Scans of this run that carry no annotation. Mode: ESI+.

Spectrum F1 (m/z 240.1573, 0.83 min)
112.028(62);137.133(44);161.092(34);164.976(35);178.091(35);183.097(48);190.998(43);221.036(100);222.137(42);225.073(51)

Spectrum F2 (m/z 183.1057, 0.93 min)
99.015(60);123.052(58);126.965(49);141.958(53);144.102(49);155.132(62);166.000(68);166.111(56);181.075(100);181.169(62)

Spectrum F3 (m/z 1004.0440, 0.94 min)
205.097(17);207.070(22);356.107(23);422.786(21);456.842(22);679.793(19);816.168(21);880.899(22);943.991(100);945.002(36)

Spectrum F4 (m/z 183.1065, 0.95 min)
99.904(100);110.017(75);113.147(78);123.043(88);139.080(98);141.960(78);149.097(83);159.980(78);181.077(73);181.145(72)

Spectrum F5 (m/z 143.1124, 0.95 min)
96.968(21);105.934(23);113.964(18);116.079(23);125.098(43);126.099(24);126.954(29);141.068(24);141.092(22);143.109(100)

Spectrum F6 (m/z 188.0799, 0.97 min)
118.066(91);123.120(81);141.953(89);142.065(75);143.072(75);146.062(91);160.078(89);164.985(100);170.981(93);172.088(81)

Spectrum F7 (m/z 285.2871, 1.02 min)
154.139(96);183.103(100);189.995(87);223.092(85);239.018(87);247.244(85);251.069(94);266.260(94);269.165(94);283.728(89)

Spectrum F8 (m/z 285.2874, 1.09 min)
112.988(85);121.106(72);125.109(100);127.147(75);131.008(80);135.038(75);135.126(72);194.007(79);225.022(98);233.023(80)

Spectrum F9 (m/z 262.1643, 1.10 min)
114.055(79);130.144(96);132.104(93);137.025(77);153.126(77);171.061(52);186.036(88);188.066(75);220.115(68);244.118(100)

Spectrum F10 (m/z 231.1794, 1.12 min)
115.045(54);116.072(55);174.890(42);179.049(44);183.112(100);199.006(43);209.057(46);218.068(40);229.121(95);231.177(61)

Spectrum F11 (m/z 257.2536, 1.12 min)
154.097(31);155.045(43);212.987(33);223.041(35);228.980(38);239.092(38);239.154(45);240.127(37);255.118(33);257.253(100)

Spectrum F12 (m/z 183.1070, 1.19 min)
97.965(65);125.060(74);128.125(52);128.985(49);141.982(68);143.954(48);145.004(51);145.103(55);161.102(55);181.088(100)

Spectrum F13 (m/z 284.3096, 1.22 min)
103.072(68);115.078(75);127.976(75);157.121(63);165.192(62);239.018(62);253.041(83);254.169(100);265.287(68);267.258(68)

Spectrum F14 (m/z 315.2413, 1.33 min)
108.999(59);130.999(55);133.009(72);139.917(64);188.987(60);221.028(100);228.965(55);241.069(61);257.984(66);297.020(67)

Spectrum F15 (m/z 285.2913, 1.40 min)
99.090(63);112.030(65);112.125(64);155.082(64);195.101(73);223.094(100);228.020(60);237.026(74);239.017(88);247.253(62)

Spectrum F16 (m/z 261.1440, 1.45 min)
128.071(84);194.868(88);198.117(66);208.096(55);214.148(100);216.042(75);217.936(84);225.034(95);244.109(79);245.117(61)

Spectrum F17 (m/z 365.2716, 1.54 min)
160.131(24);227.275(27);232.150(30);241.217(22);267.268(24);270.921(23);275.985(29);279.012(31);305.026(23);365.267(100)

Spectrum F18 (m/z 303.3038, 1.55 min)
91.059(43);140.075(61);211.029(43);211.211(50);230.050(62);239.012(43);261.074(55);284.184(44);285.275(100);301.141(51)

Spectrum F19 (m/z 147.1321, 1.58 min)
91.088(22);95.034(24);102.014(18);111.103(19);120.109(37);129.117(100);130.117(15);132.006(17);138.120(24);141.151(16)

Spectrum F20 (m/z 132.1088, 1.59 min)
98.097(30);107.014(23);110.973(20);111.019(19);112.028(100);113.962(49);120.026(28);122.025(27);130.087(27);130.157(48)

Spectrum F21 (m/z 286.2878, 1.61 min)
97.102(72);100.971(78);103.080(81);129.965(78);144.105(78);146.973(72);185.152(72);203.143(64);239.040(72);239.098(100)

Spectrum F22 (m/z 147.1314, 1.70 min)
110.980(17);111.104(33);120.111(87);128.107(40);128.948(17);129.003(23);129.114(100);130.115(19);138.122(26);141.141(20)

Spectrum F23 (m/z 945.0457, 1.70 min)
306.864(100);342.960(96);519.140(66);561.597(48);601.015(58);629.064(52);652.832(78);766.972(62);845.807(48);927.437(48)

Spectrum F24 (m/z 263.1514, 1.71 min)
102.044(35);130.072(28);137.062(35);159.047(33);166.085(32);174.990(35);208.067(48);232.016(54);243.093(30);261.136(100)

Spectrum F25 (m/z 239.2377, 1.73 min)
100.993(100);105.035(89);107.086(78);109.105(83);114.947(78);164.979(76);170.123(81);219.012(85);237.010(87);237.075(78)

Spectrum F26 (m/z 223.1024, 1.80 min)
95.933(67);152.971(60);159.965(62);161.026(83);192.845(65);193.008(65);198.134(98);201.027(72);221.046(92);221.079(100)

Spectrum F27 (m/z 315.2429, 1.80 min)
112.991(77);151.172(74);195.112(98);219.142(77);221.081(82);222.038(70);233.221(72);239.040(100);239.129(72);255.223(75)

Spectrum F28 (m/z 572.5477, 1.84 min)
131.001(40);188.001(31);221.081(37);223.095(33);225.112(44);374.980(36);499.097(36);526.517(100);569.837(54);570.640(36)

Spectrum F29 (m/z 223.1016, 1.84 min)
104.056(47);112.026(45);130.019(45);141.958(47);155.998(45);177.009(63);180.132(45);181.027(45);182.980(100);221.037(50)

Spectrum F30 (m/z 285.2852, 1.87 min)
111.120(28);167.146(27);204.982(20);223.096(100);231.138(21);239.015(22);243.214(23);257.885(19);265.261(21);283.150(25)

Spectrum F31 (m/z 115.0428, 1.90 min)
98.958(93);113.033(100)

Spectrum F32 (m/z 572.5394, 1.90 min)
112.991(45);224.098(40);253.104(40);292.091(38);321.133(46);388.945(38);395.183(40);511.497(38);526.503(100);543.490(48)

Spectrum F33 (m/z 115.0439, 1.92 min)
114.091(100);115.039(24)

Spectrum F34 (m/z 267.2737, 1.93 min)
143.117(39);174.998(34);177.009(85);205.047(32);209.085(34);213.010(45);221.120(38);247.168(33);248.993(40);265.144(100)

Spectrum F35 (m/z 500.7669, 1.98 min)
215.078(98);265.151(77);277.843(58);317.088(63);317.116(100);339.079(57);393.215(72);425.076(62);493.419(75);498.253(62)

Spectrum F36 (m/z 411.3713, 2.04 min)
145.103(32);160.133(35);212.131(27);218.176(47);228.095(30);252.136(28);276.211(28);320.100(30);399.145(27);409.325(100)

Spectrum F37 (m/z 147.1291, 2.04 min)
90.080(59);97.086(35);102.090(43);104.009(42);111.102(69);114.091(36);120.109(52);127.131(38);129.115(100);142.148(71)

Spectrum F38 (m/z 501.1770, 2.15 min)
122.051(73);156.076(86);187.077(72);261.007(62);272.101(65);285.114(63);290.014(77);315.131(72);368.924(70);499.493(100)

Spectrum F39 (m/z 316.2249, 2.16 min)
79.921(56);176.994(64);201.125(58);209.078(65);222.878(60);226.122(60);229.028(57);255.025(61);281.099(100);297.102(60)

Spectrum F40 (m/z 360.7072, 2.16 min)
168.848(90);178.065(90);183.030(72);183.119(73);232.182(73);250.093(67);320.873(84);351.689(100);356.186(90);359.180(72)

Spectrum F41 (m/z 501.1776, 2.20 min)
167.082(48);185.083(48);213.092(100);250.093(53);271.094(68);398.990(51);424.892(49);476.004(57);480.347(58);487.913(51)

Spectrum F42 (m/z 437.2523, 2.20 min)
192.814(97);234.094(81);236.013(79);249.068(78);269.037(79);353.225(79);361.074(90);378.925(81);392.119(83);428.171(100)

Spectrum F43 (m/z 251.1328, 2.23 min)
105.069(69);112.024(95);130.999(79);147.039(74);155.995(91);175.209(100);195.081(95);233.105(93);235.093(86);249.077(74)

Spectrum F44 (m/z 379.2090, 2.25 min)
111.084(68);173.126(58);185.090(100);234.164(57);244.078(67);250.080(58);251.805(100);307.080(68);361.240(60);372.176(58)

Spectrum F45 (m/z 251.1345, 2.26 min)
97.978(77);130.051(75);138.127(75);157.066(75);174.146(68);209.108(77);232.072(75);232.131(81);249.106(75);249.134(100)

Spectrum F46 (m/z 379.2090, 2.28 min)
135.004(83);141.054(70);218.044(68);228.973(79);251.057(84);265.144(68);287.096(75);289.095(71);318.180(68);363.304(100)

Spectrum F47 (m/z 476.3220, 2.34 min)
133.050(41);209.078(52);221.084(46);228.098(41);261.167(45);281.124(44);300.176(44);306.115(39);390.214(41);459.280(100)

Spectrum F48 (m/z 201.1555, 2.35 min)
113.944(57);125.027(63);140.052(92);158.065(55);179.065(58);181.049(100);183.971(60);185.109(60);199.064(70);199.096(67)

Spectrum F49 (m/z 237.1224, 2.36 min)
95.102(36);123.120(48);136.046(36);163.979(40);164.987(36);169.050(38);177.090(100);195.134(36);219.133(46);235.201(40)

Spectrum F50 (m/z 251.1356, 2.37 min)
121.042(59);143.044(51);148.015(52);176.061(53);195.101(52);203.103(51);231.101(51);239.237(51);249.112(100);249.150(66)

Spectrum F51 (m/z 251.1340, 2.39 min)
132.008(34);165.084(40);187.012(31);211.046(41);216.077(65);233.101(36);233.233(27);242.111(34);249.114(100);249.144(38)

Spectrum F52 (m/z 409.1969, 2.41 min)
161.120(100);200.877(73);213.127(86);213.935(73);230.835(71);243.128(77);349.700(76);379.813(89);390.376(90);392.182(83)

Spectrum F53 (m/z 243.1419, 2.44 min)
107.047(20);109.066(22);132.102(50);163.116(20);177.113(19);185.123(24);197.131(45);227.081(21);235.808(21);241.143(100)

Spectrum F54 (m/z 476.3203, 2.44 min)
241.140(64);243.146(70);315.139(68);344.159(70);415.246(64);416.269(62);434.902(67);455.678(80);459.274(100);467.873(67)

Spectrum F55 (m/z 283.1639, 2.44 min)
133.086(42);135.117(50);172.057(55);176.018(42);196.078(50);207.101(45);223.199(40);239.075(45);265.143(100);281.138(81)

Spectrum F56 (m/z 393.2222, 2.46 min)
149.020(100);182.084(40);198.089(43);205.099(43);211.104(38);227.089(39);277.064(46);283.215(42);358.149(45);386.888(54)

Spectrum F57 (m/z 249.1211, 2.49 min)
146.978(74);156.055(71);159.047(80);171.121(73);184.052(82);213.124(100);215.151(76);217.084(82);232.104(76);247.112(77)

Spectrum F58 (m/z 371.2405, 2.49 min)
113.063(39);133.086(100);133.106(40);209.076(39);210.076(51);221.133(39);223.104(40);327.224(41);354.153(41);369.191(52)

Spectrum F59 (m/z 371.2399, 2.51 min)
133.086(100);174.073(30);196.833(26);243.214(28);281.076(28);282.065(30);283.179(25);304.085(31);369.187(35);369.224(45)

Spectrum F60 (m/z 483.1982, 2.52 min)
185.003(24);229.118(23);325.161(24);333.109(22);337.414(22);393.164(27);411.201(23);418.126(25);481.259(100);481.317(26)

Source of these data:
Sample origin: Homo sapiens
Acquired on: maXis
Preparation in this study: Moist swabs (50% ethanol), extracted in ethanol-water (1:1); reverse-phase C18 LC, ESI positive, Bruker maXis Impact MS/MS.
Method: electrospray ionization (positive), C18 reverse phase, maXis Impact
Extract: ethanol-water (1:1)
Clinical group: healthy
Material: skin swab
Title: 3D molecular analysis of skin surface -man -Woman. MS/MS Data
